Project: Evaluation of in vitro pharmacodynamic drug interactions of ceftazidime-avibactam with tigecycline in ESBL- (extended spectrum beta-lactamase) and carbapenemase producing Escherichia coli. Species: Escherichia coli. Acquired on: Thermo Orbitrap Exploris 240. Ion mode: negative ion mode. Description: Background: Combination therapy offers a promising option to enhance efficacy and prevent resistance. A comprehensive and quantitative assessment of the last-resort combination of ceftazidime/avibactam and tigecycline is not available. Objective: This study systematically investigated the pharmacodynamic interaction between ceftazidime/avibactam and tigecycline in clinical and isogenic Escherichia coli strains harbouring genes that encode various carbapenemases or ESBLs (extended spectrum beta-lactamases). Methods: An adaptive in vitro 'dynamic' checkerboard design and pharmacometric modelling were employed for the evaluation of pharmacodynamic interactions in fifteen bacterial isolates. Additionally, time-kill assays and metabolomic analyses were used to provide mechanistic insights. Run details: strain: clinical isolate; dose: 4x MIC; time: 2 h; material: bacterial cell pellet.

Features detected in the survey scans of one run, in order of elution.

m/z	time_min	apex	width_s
185.9275	7.96	1.3e5	3
288.9090	7.96	1.3e5	6
209.9343	7.96	1.2e5	6
336.8987	7.96	1.1e5	7
234.9311	7.96	1.1e5	16
275.9816	7.96	9.8e4	5
92.9281	7.97	1.1e6	11
276.9780	7.97	2.7e5	6
300.9680	7.97	1.5e5	6
96.9222	7.97	1.3e5	9
162.8425	7.98	2.3e6	6
164.8397	7.98	2.1e6	6
134.8948	7.98	1.4e6	6
167.8346	7.98	8.7e5	6
166.8351	7.98	7.9e5	6
166.8367	7.98	5.0e5	6
136.8918	7.98	4.4e5	5
194.9060	7.98	2.8e5	4
135.8949	7.98	1.7e5	4
297.2435	7.98	1.4e5	32
169.8316	7.98	8.8e4	8
181.9529	7.98	8.3e4	4
159.9056	7.99	1.2e6	5
174.8273	7.99	1.0e6	4
170.0919	7.99	5.3e5	45
186.9248	7.99	5.0e5	3
176.9811	7.99	2.7e5	13
179.9557	7.99	2.0e5	4
169.8340	7.99	1.9e5	4
206.9746	7.99	1.9e5	3
178.8233	7.99	1.1e5	4
166.8332	7.99	1.0e5	8
300.7488	7.99	9.2e4	2
61.9873	7.99	8.0e4	7
213.8799	7.99	7.9e4	4
132.8680	8.00	1.3e6	6
259.8162	8.00	1.0e6	3
108.9020	8.00	6.7e5	6
153.8688	8.00	5.5e5	4
261.8923	8.00	4.7e5	3
134.8662	8.00	3.7e5	8
263.8894	8.00	3.4e5	3
219.8454	8.00	3.4e5	3
136.8633	8.00	3.1e5	8
269.2122	8.00	2.7e5	17
299.8662	8.00	2.7e5	3
203.0232	8.00	2.5e5	51
258.8190	8.00	2.4e5	3
221.8425	8.00	2.4e5	4
189.8614	8.00	2.1e5	3
367.8927	8.00	2.1e5	3
167.8368	8.00	1.8e5	6
187.8611	8.00	1.6e5	3
261.8132	8.00	1.3e5	3
119.9471	8.00	1.3e5	4
316.7227	8.00	1.2e5	3
192.9587	8.00	1.2e5	9
112.8962	8.00	1.0e5	5
318.7200	8.00	9.0e4	3
232.8539	8.00	8.6e4	2
221.8005	8.00	8.3e4	3
157.0871	8.00	8.3e4	53
223.7982	8.00	8.1e4	3
85.9996	8.00	8.1e4	5
89.0244	8.01	1.4e6	40
110.8991	8.01	4.1e5	6
123.9022	8.01	2.1e5	6
129.0558	8.01	1.5e5	53
189.8581	8.01	1.3e5	2
332.6972	8.01	1.2e5	3
105.9895	8.01	1.2e5	4
334.6943	8.01	1.0e5	3
125.9004	8.01	9.2e4	4
187.0100	8.01	8.8e4	49
201.0256	8.02	1.7e6	24
116.9726	8.02	2.7e5	8
242.9665	8.02	9.6e4	45
118.9696	8.02	9.4e4	8
60.0173	8.03	2.3e6	2
102.0561	8.03	2.1e5	8
158.9950	8.03	1.9e5	2
101.0245	8.03	1.8e5	44
180.9237	8.03	1.4e5	2
231.0355	8.03	1.3e5	2
94.9655	8.03	8.4e4	2
179.0382	8.05	2.1e5	6
402.8333	8.05	1.2e5	6
404.8307	8.05	1.0e5	4
304.8560	8.05	9.5e4	5
232.9755	8.05	8.6e4	49
306.8534	8.05	8.3e4	4
502.8073	8.05	8.3e4	4
236.9713	8.05	8.2e4	49
299.0024	8.07	3.3e5	13
314.8849	8.07	1.0e5	6
332.8959	8.07	9.3e4	5
61.0181	8.08	2.1e6	8
426.8777	8.08	8.4e5	6
230.9233	8.08	1.6e5	7
156.9976	8.08	1.5e5	6
430.8729	8.08	1.1e5	7
510.8387	8.08	1.0e5	7
328.9006	8.09	8.6e5	7
434.9482	8.09	5.5e5	9
524.8542	8.09	4.8e5	6
622.8309	8.09	2.9e5	6
494.9565	8.09	2.1e5	8
720.8074	8.09	1.6e5	5
730.8367	8.09	1.2e5	6
453.8965	8.09	9.2e4	7
232.9207	8.09	8.5e4	6
408.9116	8.09	8.0e4	8
338.9294	8.10	1.2e6	6
646.8752	8.10	1.2e6	5
744.8522	8.10	4.5e5	5
632.8597	8.10	3.7e5	5
842.8284	8.10	1.8e5	4
356.9414	8.10	1.8e5	6
412.8622	8.10	1.6e5	6
118.9308	8.10	1.5e5	9
844.8272	8.10	9.5e4	4
650.8713	8.10	9.4e4	5
818.7844	8.10	8.9e4	7
820.7830	8.10	8.3e4	5
528.8498	8.10	8.1e4	7
436.9064	8.11	1.2e6	6
534.8830	8.11	5.6e5	6
240.9522	8.11	3.2e5	7
532.9248	8.11	3.0e5	8
454.9177	8.11	2.0e5	6
552.8943	8.11	1.8e5	5
634.8575	8.11	1.5e5	5
128.9596	8.11	1.4e5	6
422.8911	8.11	9.5e4	6
136.9416	8.11	9.5e4	6
355.9197	8.11	7.9e4	8
336.9711	8.12	5.6e5	10
396.9799	8.12	2.8e5	9
159.9923	8.12	2.5e5	7
159.9653	8.13	1.8e5	10
630.9014	8.13	1.4e5	9
301.0002	8.13	7.8e4	12
238.9939	8.14	3.1e5	11
436.9459	8.14	1.3e5	9
420.9326	8.15	1.1e5	9
322.9554	8.16	9.8e4	10
244.9653	8.16	7.9e4	36
314.9801	8.16	7.8e4	15
65.0145	8.17	1.0e5	16
85.0295	8.18	8.9e4	9
202.0264	8.19	1.9e5	49
352.2132	8.19	1.4e5	9
212.1153	8.19	1.4e5	4
156.9639	8.19	1.4e5	4
221.0307	8.20	5.4e5	6
127.0013	8.20	3.5e5	8
179.0382	8.20	1.8e5	11
585.3429	8.21	1.0e5	12
61.0181	8.22	2.0e6	6
235.9737	8.22	2.7e5	48
240.9697	8.22	1.7e5	48
159.9654	8.22	1.2e5	11
73.0295	8.23	2.7e5	3
61.9884	8.24	1.4e6	6
61.0182	8.25	1.9e6	3
202.0291	8.25	9.6e4	51
123.9021	8.27	2.2e5	6
65.0145	8.27	1.0e5	6
134.0473	8.27	9.2e4	48
234.9759	8.28	1.9e5	49
105.9895	8.29	8.5e4	35
61.9884	8.30	2.2e6	4
123.9022	8.30	2.7e5	2
61.0181	8.31	2.0e6	7
73.0295	8.32	2.7e5	4
143.9916	8.32	1.1e5	14
157.9946	8.34	2.6e5	5
132.8680	8.35	5.8e5	7
73.0295	8.36	2.6e5	2
106.0412	8.36	1.3e5	19
65.0146	8.36	1.3e5	5
61.0183	8.37	1.8e6	2
162.9400	8.37	5.9e5	11
89.0245	8.38	9.2e5	6
217.0031	8.38	6.3e5	49
73.0295	8.39	2.9e5	5
125.9004	8.39	1.2e5	34
201.0256	8.40	1.6e6	4
180.9237	8.42	2.0e5	19
223.7985	8.42	1.0e5	23
61.0182	8.43	1.8e6	4
132.8680	8.43	6.8e5	5
136.8633	8.43	1.6e5	14
201.0256	8.44	1.6e6	11
146.9661	8.45	1.6e6	3
241.0598	8.45	9.5e4	6
215.0329	8.45	8.6e4	29
61.0181	8.46	1.9e6	5
136.8633	8.49	1.5e5	5
65.0146	8.49	1.2e5	16
250.9816	8.49	9.8e4	23
155.8743	8.50	7.7e4	25
123.9023	8.52	2.2e5	4
73.0295	8.54	2.9e5	10
158.9891	8.57	1.8e5	14
215.0675	8.60	9.6e4	5
132.8680	8.61	6.2e5	7
125.8992	8.61	8.0e4	35
89.0245	8.62	7.9e5	4
176.8262	8.62	8.6e4	3
179.0382	8.63	1.1e5	18
123.9022	8.64	2.7e5	15
134.8948	8.64	1.8e5	4
89.0244	8.66	8.1e5	12
134.8651	8.66	3.5e5	32
208.9347	8.66	1.3e5	18
136.8633	8.67	1.8e5	8
60.0173	8.68	2.3e6	2
172.8321	8.68	1.7e5	11
167.8367	8.68	7.8e4	4
132.8679	8.69	7.3e5	6
168.8364	8.70	1.2e6	11
134.8947	8.70	3.4e5	3
73.0295	8.70	3.1e5	5
134.8662	8.70	1.9e5	33
174.8273	8.70	1.5e5	10
85.9996	8.70	9.7e4	36
173.8314	8.70	9.2e4	8
170.8333	8.71	1.9e6	9
195.8553	8.71	7.8e4	9
197.8523	8.72	9.8e4	9
68.0142	8.72	8.2e4	39
134.8948	8.74	4.0e5	4
174.8291	8.74	3.6e5	11
176.8262	8.74	1.3e5	8
136.8918	8.74	1.2e5	8
194.9059	8.74	1.2e5	10
116.9286	8.74	1.1e5	13
132.8680	8.76	6.0e5	3
119.9471	8.77	3.1e5	21
121.9441	8.77	9.4e4	7
236.9529	8.77	9.1e4	15
83.0251	8.78	5.3e5	6
73.0295	8.78	2.9e5	6
180.9237	8.78	1.6e5	2
221.0307	8.79	1.5e6	2
159.0776	8.79	7.7e5	4
244.0551	8.79	2.1e5	3
85.0295	8.79	1.6e5	3
352.2132	8.79	1.5e5	2
265.0749	8.80	1.3e6	4
241.0805	8.80	4.0e5	3
141.0399	8.80	2.8e5	2
65.0146	8.80	1.2e5	7
388.9849	8.80	1.2e5	2
143.9915	8.81	1.0e6	4
403.0004	8.81	8.4e5	6
485.0032	8.81	7.5e5	5
567.0058	8.81	6.8e5	22
61.2260	8.81	6.4e5	9
283.0286	8.81	5.6e5	6
196.9943	8.81	4.7e5	3
320.9970	8.81	4.5e5	4
529.0375	8.81	2.0e5	2
225.9946	8.81	8.9e4	2
280.9785	8.82	1.2e6	9
649.0086	8.82	5.4e5	10
119.0171	8.82	5.2e5	6
282.9755	8.82	4.8e5	9
112.9857	8.82	3.4e5	8
345.0155	8.82	2.4e5	4
171.0275	8.82	1.8e5	2
116.9725	8.83	2.0e6	10
140.9948	8.83	1.8e6	3
444.9849	8.83	1.2e6	12
364.9792	8.83	5.8e5	9
358.9952	8.83	5.1e5	11
365.0319	8.83	5.0e5	6
76.2563	8.83	3.5e5	2
427.0188	8.83	2.9e5	3
141.0403	8.84	2.1e6	3
362.9822	8.84	1.7e6	11
305.0110	8.84	1.2e6	5
526.9877	8.84	1.2e6	7
118.9696	8.84	6.7e5	11
523.0007	8.84	4.4e5	7
690.9929	8.84	3.7e5	11
223.0654	8.84	3.0e5	14
687.0066	8.84	2.4e5	7
797.5425	8.85	1.2e6	6
446.9819	8.85	4.8e5	10
872.5369	8.85	3.9e5	6
198.9756	8.85	3.3e5	4
117.2584	8.85	3.2e5	6
610.9876	8.85	3.2e5	5
158.9392	8.85	3.0e5	15
143.0236	8.85	2.5e5	12
82.0030	8.85	2.5e5	13
137.7592	8.85	2.3e5	6
70.3379	8.86	1.5e6	10
783.0249	8.86	1.3e6	9
865.0279	8.86	7.7e5	6
831.0346	8.86	7.0e5	6
790.0329	8.86	5.9e5	9
223.0129	8.86	4.7e5	15
96.7575	8.86	4.6e5	6
76.2564	8.86	4.3e5	6
749.0312	8.86	3.6e5	9
141.0256	8.86	3.4e5	6
715.5395	8.86	2.5e5	7
879.5452	8.87	1.1e6	9
872.0358	8.87	8.1e5	11
608.9907	8.87	7.7e5	6
79.4495	8.87	7.1e5	10
440.9983	8.87	5.0e5	14
276.9917	8.87	2.9e5	12
850.0229	8.87	2.3e5	4
838.5436	8.88	1.4e6	9
374.0144	8.88	1.4e6	13
756.0393	8.88	1.3e6	7
772.9961	8.88	2.9e5	9
447.0350	8.89	6.4e5	20
551.0597	8.89	5.3e5	7
790.5345	8.89	5.1e5	10
539.0212	8.89	4.0e5	9
528.9844	8.89	2.9e5	12
550.8565	8.89	2.7e5	12
61.3379	8.89	2.6e5	12
304.9504	8.90	7.1e5	9
386.9245	8.90	6.9e5	13
799.0456	8.90	6.7e5	11
605.0037	8.90	2.7e5	11
70.4494	8.90	1.6e5	4
387.0134	8.91	1.3e6	12
305.0140	8.91	1.3e6	7
469.0511	8.91	8.6e5	9
457.0185	8.91	3.5e5	14
731.0113	8.91	2.9e5	15
127.9966	8.91	2.4e5	9
141.0392	8.92	2.0e6	8
141.0122	8.92	1.3e6	9
831.5367	8.92	5.0e5	12
73.0293	8.92	2.9e5	4
551.2083	8.92	2.7e5	11
293.0114	8.92	2.2e5	12
308.0307	8.93	4.0e5	10
468.8940	8.93	3.8e5	12
509.0214	8.93	2.4e5	14
718.0456	8.94	3.0e5	14
172.9580	8.95	3.2e5	16
387.1330	8.96	5.2e5	5
304.9526	8.96	4.6e5	9
420.0602	8.97	1.3e6	7
338.0569	8.97	1.1e6	7
498.0558	8.97	5.1e5	6
334.0497	8.97	4.1e5	7
210.0076	8.97	2.2e5	6
140.9944	8.98	1.5e6	5
502.0628	8.98	9.1e5	7
574.9931	8.98	2.6e5	9
492.9907	8.98	2.6e5	6
170.0436	8.99	7.6e5	7
403.0004	8.99	7.0e5	24
666.0681	8.99	5.7e5	6
748.0712	8.99	4.5e5	4
345.0157	8.99	3.3e5	17
850.0227	8.99	3.1e5	7
427.0188	8.99	2.7e5	14
662.0613	8.99	2.2e5	6
92.0475	9.00	1.5e6	9
584.0654	9.00	8.1e5	6
416.0528	9.00	5.6e5	6
305.0936	9.00	4.9e5	3
580.0584	9.00	3.2e5	6
112.9857	9.00	2.7e5	3
252.0464	9.00	2.5e5	3
88.0404	9.01	6.2e5	11
727.0183	9.01	2.8e5	5
223.0664	9.01	1.7e5	6
307.9977	9.01	1.4e5	10
141.0401	9.02	1.5e6	4
256.0536	9.02	3.3e5	8
76.2565	9.02	2.4e5	4
568.0092	9.02	1.4e5	4
196.9944	9.04	4.2e5	10
872.5375	9.04	1.2e5	4
242.0839	9.05	1.3e5	6
141.0405	9.05	1.0e6	4
143.9915	9.05	1.0e6	38
119.0171	9.05	7.6e5	21
656.9961	9.07	2.6e5	16
141.0293	9.07	1.8e5	4
225.9946	9.07	1.3e5	7
821.0016	9.07	1.1e5	9
651.0949	9.07	8.5e4	4
545.0153	9.07	7.8e4	7
141.0207	9.08	1.3e6	8
241.0806	9.08	1.3e6	6
159.0776	9.08	1.2e6	6
390.0010	9.08	4.0e5	24
